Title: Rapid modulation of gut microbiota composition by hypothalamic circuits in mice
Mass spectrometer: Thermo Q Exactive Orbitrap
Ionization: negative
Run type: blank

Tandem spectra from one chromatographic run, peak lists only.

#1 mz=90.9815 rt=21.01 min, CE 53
54.574 828
59.207 955
62.386 943
79.691 999

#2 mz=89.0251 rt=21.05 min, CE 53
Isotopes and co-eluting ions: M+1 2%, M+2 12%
53.853 21
54.784 27
72.071 23
73.140 24
76.510 27
89.025 999

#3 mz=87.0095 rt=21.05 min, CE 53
55.932 240
56.442 226
68.402 253
70.310 267
75.905 266
87.009 999

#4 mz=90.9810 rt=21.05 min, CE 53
57.549 950
64.493 997
78.233 999

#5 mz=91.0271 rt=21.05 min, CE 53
63.560 919
75.334 999
78.426 997

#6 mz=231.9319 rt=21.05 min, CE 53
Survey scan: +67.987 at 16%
61.988 999
83.915 78
91.991 155
99.927 82
217.053 86

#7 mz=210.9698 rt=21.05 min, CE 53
55.069 94
68.996 999
91.992 236
112.987 161
118.986 121

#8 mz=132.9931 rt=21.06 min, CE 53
53.648 134
56.526 120
60.843 121
68.996 999
70.449 138
110.798 122
112.987 195

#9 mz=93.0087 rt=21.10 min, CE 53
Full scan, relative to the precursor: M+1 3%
65.015 870
79.911 732
93.010 999

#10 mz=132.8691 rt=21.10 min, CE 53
56.922 36
68.996 388
91.991 113
112.987 39
132.869 999

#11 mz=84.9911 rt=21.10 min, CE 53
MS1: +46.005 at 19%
50.509 95
56.519 105
63.999 100
84.991 999

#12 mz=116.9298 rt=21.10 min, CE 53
53.016 104
59.014 136
91.990 151
99.927 999
116.930 407

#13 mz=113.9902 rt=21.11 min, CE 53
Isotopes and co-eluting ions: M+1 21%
68.993 172
68.996 999
69.999 801
91.990 243
108.873 165

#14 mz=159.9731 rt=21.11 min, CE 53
61.988 999
141.869 134

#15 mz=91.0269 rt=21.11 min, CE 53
54.516 792
61.416 927
70.405 939
78.677 999
79.836 870

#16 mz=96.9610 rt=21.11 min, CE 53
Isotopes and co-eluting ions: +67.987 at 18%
69.022 39
78.959 395
79.958 296
91.989 39
91.994 61
96.961 999

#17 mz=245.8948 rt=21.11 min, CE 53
61.988 999

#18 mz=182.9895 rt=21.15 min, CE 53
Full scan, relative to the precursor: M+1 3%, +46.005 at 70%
68.996 999
112.987 265

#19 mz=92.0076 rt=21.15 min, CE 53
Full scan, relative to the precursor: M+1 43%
53.508 867
61.202 992
64.909 824
72.602 999
76.728 992

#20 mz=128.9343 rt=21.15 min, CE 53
51.570 74
68.866 74
80.449 66
84.944 999
91.990 98
92.734 89
126.442 91

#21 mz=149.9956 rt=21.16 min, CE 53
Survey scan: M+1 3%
59.173 581
91.992 999
149.997 804

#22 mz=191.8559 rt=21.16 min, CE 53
61.988 999
67.914 82
136.103 78
145.864 290
163.874 404

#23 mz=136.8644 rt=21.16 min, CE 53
91.990 130
93.035 360
113.025 128
136.864 999

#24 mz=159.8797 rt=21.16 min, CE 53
61.988 999
141.870 145
159.880 100

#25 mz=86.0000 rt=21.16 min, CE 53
52.569 214
53.297 243
54.338 269
79.946 259
86.000 999

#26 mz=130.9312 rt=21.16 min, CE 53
58.005 354
61.988 902
86.941 999
91.994 409

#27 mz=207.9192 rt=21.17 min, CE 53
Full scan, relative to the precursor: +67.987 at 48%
52.900 90
61.988 999
91.993 207
121.913 122

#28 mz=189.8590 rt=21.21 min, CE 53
61.988 999
143.866 652
161.877 432
189.860 66

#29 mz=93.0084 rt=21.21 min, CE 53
50.972 828
51.911 999
53.033 915
64.007 995

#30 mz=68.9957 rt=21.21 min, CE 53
68.920 123
69.010 999
